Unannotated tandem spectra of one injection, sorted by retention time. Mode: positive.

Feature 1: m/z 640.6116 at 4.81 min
**MAJOR, > 15 %** 510.188	511.191	567.254	623.315
**MINOR, ≤ 15 %** 223.052	279.115	280.118	336.181	337.183	454.126	455.129	509.184	566.251	622.313

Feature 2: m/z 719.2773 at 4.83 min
**MAJOR, > 15 %** 184.073	719.276
**MINOR, ≤ 15 %** 231.018	367.098	369.352	465.346	511.189	599.360	617.374	659.261	659.389	666.524	677.266	701.557

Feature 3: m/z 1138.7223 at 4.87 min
**MAJOR, > 15 %** 621.308	638.335	1138.718
**MINOR, ≤ 15 %** 509.185	565.246

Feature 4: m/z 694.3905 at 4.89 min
**MAJOR, > 15 %** 579.533	694.397
**MINOR, ≤ 15 %** 74.098	369.349	395.231	479.380	509.372	621.300	621.323	641.501	659.470	659.516	677.363	677.491

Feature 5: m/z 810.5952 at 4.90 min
**MAJOR, > 15 %** 184.073	792.580
**MINOR, ≤ 15 %** 605.478	621.299	627.499	751.490	775.567	782.546	799.564

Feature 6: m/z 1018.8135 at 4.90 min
**MAJOR, > 15 %** 369.352	518.420
**MINOR, ≤ 15 %** 397.293	501.402	605.488	621.306	638.352	680.363	681.367	681.388	965.702	1000.676	1001.728	1018.812

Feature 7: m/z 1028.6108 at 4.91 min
**MAJOR, > 15 %** 621.310	638.336	1028.611
**MINOR, ≤ 15 %** 391.284	509.182	565.247

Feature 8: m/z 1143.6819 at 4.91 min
**MAJOR, > 15 %** 523.377	643.292	1143.681

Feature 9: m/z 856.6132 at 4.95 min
**MAJOR, > 15 %** 184.073	780.552	798.562	806.569	824.579	838.588
**MINOR, ≤ 15 %** 673.495	673.528	686.478	797.508	820.540	820.578	839.558

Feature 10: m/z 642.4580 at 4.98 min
**MAJOR, > 15 %** 625.409
**MINOR, ≤ 15 %** 105.070	385.294	505.352	519.332	589.482	625.321

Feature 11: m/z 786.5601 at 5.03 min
**MAJOR, > 15 %** 184.073	367.336	369.351	768.581
**MINOR, ≤ 15 %** 365.197	370.355	379.209	383.206	383.333	385.348	733.542	751.552	769.557

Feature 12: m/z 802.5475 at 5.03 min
**MAJOR, > 15 %** 184.073	784.583
**MINOR, ≤ 15 %** 369.351

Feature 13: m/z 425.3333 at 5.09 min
**MAJOR, > 15 %** 257.121	313.181	369.241	425.337
**MINOR, ≤ 15 %** 57.073	121.068	147.080	149.097	205.161	207.178	255.135	397.315	408.336	416.280

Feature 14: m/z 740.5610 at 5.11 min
**MAJOR, > 15 %** 350.344	581.407	589.488	705.533	740.557
**MINOR, ≤ 15 %** 88.114	184.071	277.221	369.354	411.307	449.289	491.406	591.502	722.529

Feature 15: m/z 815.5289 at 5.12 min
**MAJOR, > 15 %** 184.074	219.175	413.273	797.581
**MINOR, ≤ 15 %** 353.232	383.337	580.348	630.318	658.407	786.568	797.503	797.661	798.475	798.535

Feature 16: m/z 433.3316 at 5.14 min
**MAJOR, > 15 %** 57.072	71.087	85.103	141.167	149.022	307.191	341.197	416.209	433.328
**MINOR, ≤ 15 %** 119.087	229.019	231.132	293.170	424.263

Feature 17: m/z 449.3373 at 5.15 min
**MAJOR, > 15 %** 59.062	449.337
**MINOR, ≤ 15 %** 135.022	393.083	393.114	431.443	432.385

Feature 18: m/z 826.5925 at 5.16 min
**MAJOR, > 15 %** 184.073	808.582	826.591

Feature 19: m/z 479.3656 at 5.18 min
**MAJOR, > 15 %** 88.113	367.283	479.372
**MINOR, ≤ 15 %** 89.116	358.967	367.255	461.373

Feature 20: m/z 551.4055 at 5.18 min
**MAJOR, > 15 %** 367.337	383.330	551.399
**MINOR, ≤ 15 %** 167.069	255.216	431.183	491.284	533.458

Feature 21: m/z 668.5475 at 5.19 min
**MAJOR, > 15 %** 339.290	351.259	363.172	533.418	615.501	633.520	651.381	668.538
**MINOR, ≤ 15 %** 227.128	367.337	369.346	437.368	493.386	651.500

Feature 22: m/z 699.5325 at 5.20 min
**MAJOR, > 15 %** 383.329	699.533
**MINOR, ≤ 15 %** 184.075	367.326	369.352	370.362	639.149	639.328	639.452	640.326	640.454	664.490	682.441	682.479

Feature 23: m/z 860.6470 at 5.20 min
**MAJOR, > 15 %** 184.074	784.581	802.592
**MINOR, ≤ 15 %** 600.506	842.565

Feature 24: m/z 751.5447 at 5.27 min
**MAJOR, > 15 %** 369.353	383.331	751.547
**MINOR, ≤ 15 %** 184.075	315.185	365.195	367.331	370.350	383.213	384.329	540.456	733.519	733.552	734.543

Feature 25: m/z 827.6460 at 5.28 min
**MAJOR, > 15 %** 184.074	809.584
**MINOR, ≤ 15 %** 185.076

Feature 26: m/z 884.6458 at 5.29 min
**MAJOR, > 15 %** 808.579	826.591	884.637
**MINOR, ≤ 15 %** 184.073

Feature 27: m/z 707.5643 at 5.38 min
**MAJOR, > 15 %** 648.492	707.561
**MINOR, ≤ 15 %** 184.072	339.103	341.360	342.366	367.376	368.387	370.354	383.332	494.488	524.501	631.328	689.365

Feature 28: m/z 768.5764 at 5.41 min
**MAJOR, > 15 %** 367.334	369.350	383.331	733.536	751.547	768.579
**MINOR, ≤ 15 %** 347.188	365.197	439.342	477.318	589.481	715.528	750.539	751.404

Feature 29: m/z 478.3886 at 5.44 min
**MAJOR, > 15 %** 88.113	478.385
**MINOR, ≤ 15 %** 88.078	365.322	383.322	418.161	461.290

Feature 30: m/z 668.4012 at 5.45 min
**MAJOR, > 15 %** 595.318	651.380
**MINOR, ≤ 15 %** 159.082	215.145	253.123	309.186	339.291	369.354	483.175	493.392	539.258	615.496	633.511	668.407

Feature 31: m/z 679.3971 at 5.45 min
**MAJOR, > 15 %** 340.356	679.396
**MINOR, ≤ 15 %** 59.064	184.065	185.073	619.158	621.326	621.345	677.276

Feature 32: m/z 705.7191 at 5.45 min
**MAJOR, > 15 %** 184.073	340.356	366.371	705.719
**MINOR, ≤ 15 %** 185.078	296.299	331.332	331.350	349.350	368.346	369.361	370.347	424.292	670.465

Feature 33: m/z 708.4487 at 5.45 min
**MAJOR, > 15 %** 88.113	632.335	690.389	708.454
**MINOR, ≤ 15 %** 184.074	280.121	431.357	510.181	621.340	673.492	690.503	690.521	691.359	691.388

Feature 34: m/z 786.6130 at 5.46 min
**MAJOR, > 15 %** 184.074	367.338	369.351	429.372	733.524	751.542	768.589	769.540
**MINOR, ≤ 15 %** 365.196	383.206	401.220	447.346	768.566	769.574

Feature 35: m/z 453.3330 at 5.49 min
**MAJOR, > 15 %** 187.036	453.333
**MINOR, ≤ 15 %** 88.113	205.046	417.381	435.375	436.340	436.363

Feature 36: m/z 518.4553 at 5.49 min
**MAJOR, > 15 %** 88.113	367.336	431.350	518.453
**MINOR, ≤ 15 %** 145.105	159.116	167.070	187.148	385.344	421.340	483.371	501.386	516.789

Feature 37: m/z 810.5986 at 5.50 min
**MAJOR, > 15 %** 184.073	792.587	810.593
**MINOR, ≤ 15 %** 369.351	757.593	775.559

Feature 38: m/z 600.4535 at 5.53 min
**MAJOR, > 15 %** 367.334	369.341	369.354	385.353	395.373	547.478	565.428	583.426	583.479	600.454
**MINOR, ≤ 15 %** 59.063	329.314	370.348	415.257

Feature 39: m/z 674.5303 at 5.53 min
**MAJOR, > 15 %** 337.274	621.480	639.494	674.524
**MINOR, ≤ 15 %** 283.203	339.283	359.266	369.349	369.367	425.368	547.448	614.184	639.545	657.489

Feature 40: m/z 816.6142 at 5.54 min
**MAJOR, > 15 %** 184.072	798.598
**MINOR, ≤ 15 %** 219.175	220.176	233.190	234.194	362.177	363.177	369.355	781.553	799.526	799.569	799.592	814.020

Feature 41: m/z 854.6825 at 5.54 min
**MAJOR, > 15 %** 149.024	184.073	391.284	429.372	836.607
**MINOR, ≤ 15 %** 167.034	261.151	279.159	408.310	447.347

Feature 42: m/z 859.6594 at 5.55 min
**MAJOR, > 15 %** 413.266	859.662
**MINOR, ≤ 15 %** 184.073	469.327	469.364	799.531	824.610	841.530	841.562	841.652	856.903

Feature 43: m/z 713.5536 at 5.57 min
**MAJOR, > 15 %** 713.553
**MINOR, ≤ 15 %** 59.063	184.073	184.081	369.350	370.354	383.330	530.488	653.291	654.471	678.539	695.492	695.577	696.441

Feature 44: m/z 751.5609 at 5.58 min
**MAJOR, > 15 %** 184.071	367.339	368.335	369.353	383.328	384.333	698.523	733.539	734.531	734.568
**MINOR, ≤ 15 %** 370.357	698.545	716.518	716.548

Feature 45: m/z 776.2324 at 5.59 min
**MAJOR, > 15 %** 355.068	371.101	429.087	445.117	776.228
**MINOR, ≤ 15 %** 223.063	266.998	281.050	297.081	341.018	503.102	519.137	717.445	741.188

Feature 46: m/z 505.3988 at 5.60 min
**MAJOR, > 15 %** 59.062	470.371	505.396
**MINOR, ≤ 15 %** 117.037	149.025	432.772	445.379

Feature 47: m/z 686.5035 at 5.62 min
**MAJOR, > 15 %** 369.350	651.453	651.491	686.500
**MINOR, ≤ 15 %** 161.131	201.163	233.231	243.206	247.095	371.356	383.332	615.422	633.460	669.459

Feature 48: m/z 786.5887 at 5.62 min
**MAJOR, > 15 %** 369.350	786.589
**MINOR, ≤ 15 %** 184.074	310.308	311.315	365.196	367.334	370.357	383.204	733.532	751.543	751.577	768.586	769.544

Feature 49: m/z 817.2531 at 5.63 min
**MAJOR, > 15 %** 179.107	184.073	219.173	470.229	730.537	744.456	798.595	799.603	800.508	817.254
**MINOR, ≤ 15 %** 564.341	582.356	688.384	698.454

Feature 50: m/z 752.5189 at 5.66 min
**MAJOR, > 15 %** 383.332	752.514
**MINOR, ≤ 15 %** 367.337	384.329	555.517	569.449	572.526	573.519	605.463	693.445	717.531	735.449	735.542	735.581

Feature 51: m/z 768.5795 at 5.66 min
**MAJOR, > 15 %** 184.072	367.335	369.349	383.332	733.536	751.547
**MINOR, ≤ 15 %** 215.178	347.179	365.203	383.206	384.330	709.413	715.533	750.546

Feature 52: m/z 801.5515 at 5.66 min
**MAJOR, > 15 %** 219.174	784.522	801.547
**MINOR, ≤ 15 %** 203.143	219.795	219.926	220.144	566.356	672.397	728.461	798.975

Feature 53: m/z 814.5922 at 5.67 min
**MAJOR, > 15 %** 756.558	796.604	814.583
**MINOR, ≤ 15 %** 184.072	185.070	203.142	219.174	369.346	551.335	719.542	761.577	779.503	782.573	796.671

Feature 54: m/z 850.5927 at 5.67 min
**MAJOR, > 15 %** 184.072	832.582	850.590
**MINOR, ≤ 15 %** 791.509

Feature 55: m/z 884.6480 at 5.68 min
**MAJOR, > 15 %** 808.583	826.590
**MINOR, ≤ 15 %** 100.112	184.072	866.607	866.652

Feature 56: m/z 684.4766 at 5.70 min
**MAJOR, > 15 %** 119.087	369.348	643.280	667.450	684.484
**MINOR, ≤ 15 %** 119.098	341.002	341.038	355.070	367.337	383.250	439.307	495.390	643.254

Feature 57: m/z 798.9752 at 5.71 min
**MAJOR, > 15 %** 149.024	184.073	391.286	780.586
**MINOR, ≤ 15 %** 167.034	279.161	293.212	369.353	411.313	465.287	590.476	605.464	605.494	763.553

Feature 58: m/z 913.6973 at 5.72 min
**MAJOR, > 15 %** 808.580	826.590
**MINOR, ≤ 15 %** 184.073	837.613	855.570	855.620

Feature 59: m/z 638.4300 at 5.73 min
**MAJOR, > 15 %** 509.185	621.308	638.430
**MINOR, ≤ 15 %** 88.114	223.052	271.204	279.117	335.173	369.357	453.124	565.245	603.484

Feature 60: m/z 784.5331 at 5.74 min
**MAJOR, > 15 %** 184.074	219.174	367.335	369.352	749.531	766.552
**MINOR, ≤ 15 %** 363.181	381.193	383.330	385.345	399.199	605.469	625.514	767.541

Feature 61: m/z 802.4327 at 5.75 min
**MAJOR, > 15 %** 219.174	220.178	785.528
**MINOR, ≤ 15 %** 203.143	729.465	799.976

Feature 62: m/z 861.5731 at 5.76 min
**MAJOR, > 15 %** 219.174	631.324	801.540	844.544	861.580
**MINOR, ≤ 15 %** 519.196	524.271	575.254	630.314	686.367	687.385	743.443	759.466	770.504

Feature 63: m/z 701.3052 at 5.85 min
**MAJOR, > 15 %** 184.075	370.354	383.326

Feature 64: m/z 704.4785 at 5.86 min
**MAJOR, > 15 %** 184.073	185.076
**MINOR, ≤ 15 %** 86.098	125.000	686.563	702.313

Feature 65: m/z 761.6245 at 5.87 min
**MAJOR, > 15 %** 184.073	703.573
**MINOR, ≤ 15 %** 761.619

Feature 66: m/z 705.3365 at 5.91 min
**MAJOR, > 15 %** 184.073	185.076
**MINOR, ≤ 15 %** 125.000	186.077	687.568	703.315

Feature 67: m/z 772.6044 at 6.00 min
**MAJOR, > 15 %** 369.351	719.557
**MINOR, ≤ 15 %** 184.073	333.204	351.216	367.335	370.353	371.357	601.459	701.543	737.566	744.548	745.549	755.573

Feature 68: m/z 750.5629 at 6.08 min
**MAJOR, > 15 %** 383.329	715.542	733.534	750.556
**MINOR, ≤ 15 %** 347.190	367.338	369.350	433.296	437.331	577.512	589.475	599.503	697.526	732.554

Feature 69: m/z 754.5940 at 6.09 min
**MAJOR, > 15 %** 367.335	369.352	383.329	571.467	695.459
**MINOR, ≤ 15 %** 368.338	370.353	384.335	385.344	549.487	565.520	701.554	719.549	737.559

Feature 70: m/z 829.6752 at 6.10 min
**MAJOR, > 15 %** 184.073	646.488	770.480	829.674
**MINOR, ≤ 15 %** 624.507	645.485	769.473	771.572	811.605

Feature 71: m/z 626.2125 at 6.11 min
**MAJOR, > 15 %** 281.053	297.086	299.062	341.019	355.066	369.118	369.352	371.098	445.119	519.143	591.490	626.217
**MINOR, ≤ 15 %** 223.063	429.085

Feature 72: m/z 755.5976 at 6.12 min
**MAJOR, > 15 %** 184.073	696.466	755.600
**MINOR, ≤ 15 %** 146.981	367.333	368.338	369.349	370.354	550.497	571.476	572.475	702.555	720.557	738.585

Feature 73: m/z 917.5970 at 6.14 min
**MAJOR, > 15 %** 219.174	799.511	917.599
**MINOR, ≤ 15 %** 217.157	346.175	362.169	363.181	525.284	564.341	581.336	742.430	743.446	782.514	864.641

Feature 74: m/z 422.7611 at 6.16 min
**MAJOR, > 15 %** 367.193	422.763
**MINOR, ≤ 15 %** 86.097	163.014	166.061	295.192	368.194	372.281	387.328	405.335	419.256

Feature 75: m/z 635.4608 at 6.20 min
**MAJOR, > 15 %** 369.351	370.358	617.474
**MINOR, ≤ 15 %** 147.116	161.135	219.208	229.207	267.121	600.463

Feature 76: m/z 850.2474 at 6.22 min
**MAJOR, > 15 %** 355.070	371.100	445.118	850.250
**MINOR, ≤ 15 %** 223.064	267.001	281.052	341.017	429.088	503.104	519.141	577.131	815.214	832.596

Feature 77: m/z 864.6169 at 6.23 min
**MAJOR, > 15 %** 184.072	806.565	846.632
**MINOR, ≤ 15 %** 526.326	579.530	595.362	599.517	608.306	782.572	804.528	829.608	832.581

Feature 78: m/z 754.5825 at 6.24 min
**MAJOR, > 15 %** 184.073	367.334	369.350	754.573
**MINOR, ≤ 15 %** 333.207	351.219	370.353	383.330	385.342	701.551	719.558	732.552	733.555	737.566

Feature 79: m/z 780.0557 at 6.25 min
**MAJOR, > 15 %** 184.073	758.568	759.571	760.575
**MINOR, ≤ 15 %** 185.076	597.484	721.474

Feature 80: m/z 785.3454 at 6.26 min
**MAJOR, > 15 %** 184.073	185.076	186.077
**MINOR, ≤ 15 %** 187.081	783.055

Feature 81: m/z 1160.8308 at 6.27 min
**MAJOR, > 15 %** 758.565	759.570	780.548	781.550	782.566	804.547	1160.837
**MINOR, ≤ 15 %** 184.073	721.473	760.575	783.567	805.549	806.559

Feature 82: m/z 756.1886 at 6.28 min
**MAJOR, > 15 %** 184.074	367.346	369.350
**MINOR, ≤ 15 %** 125.000	149.131	185.076	367.329	368.336	368.364	370.363	370.374	703.545	738.560	754.157

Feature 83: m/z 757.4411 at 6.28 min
**MAJOR, > 15 %** 184.074	370.352	478.330	704.558
**MINOR, ≤ 15 %** 185.076	367.334	368.334	369.345	502.314	502.336	575.472	576.521	664.271	696.452

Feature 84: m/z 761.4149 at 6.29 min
**MAJOR, > 15 %** 184.074	185.077	186.078
**MINOR, ≤ 15 %** 125.000	187.081	759.133

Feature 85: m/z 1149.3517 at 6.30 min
**MAJOR, > 15 %** 758.568	759.571	782.567
**MINOR, ≤ 15 %** 184.073	780.550	781.554	783.571	1149.339

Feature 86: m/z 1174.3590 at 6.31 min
**MAJOR, > 15 %** 758.564	759.569	782.565	783.572	808.584	1174.348
**MINOR, ≤ 15 %** 184.074	760.567	780.551	781.549	784.581	809.589	831.564	832.579

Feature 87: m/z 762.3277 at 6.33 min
**MAJOR, > 15 %** 184.073	185.076	186.077
**MINOR, ≤ 15 %** 187.080	748.584	758.568	759.566

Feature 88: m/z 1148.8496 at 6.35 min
**MAJOR, > 15 %** 758.566	759.569	780.548	1148.835
**MINOR, ≤ 15 %** 184.072	746.570	760.567	781.553	782.567	784.590	785.588

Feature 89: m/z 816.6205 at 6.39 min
**MAJOR, > 15 %** 758.567	816.618
**MINOR, ≤ 15 %** 184.073	808.583

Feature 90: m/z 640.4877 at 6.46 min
**MAJOR, > 15 %** 369.352	640.491
**MINOR, ≤ 15 %** 147.116	161.132	233.228	243.211	255.122	370.354	371.358	623.314	623.482

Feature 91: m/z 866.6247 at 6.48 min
**MAJOR, > 15 %** 808.581
**MINOR, ≤ 15 %** 184.073	848.652

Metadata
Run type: pooled QC
Method: reversed phase LC-QTOF
Dataset: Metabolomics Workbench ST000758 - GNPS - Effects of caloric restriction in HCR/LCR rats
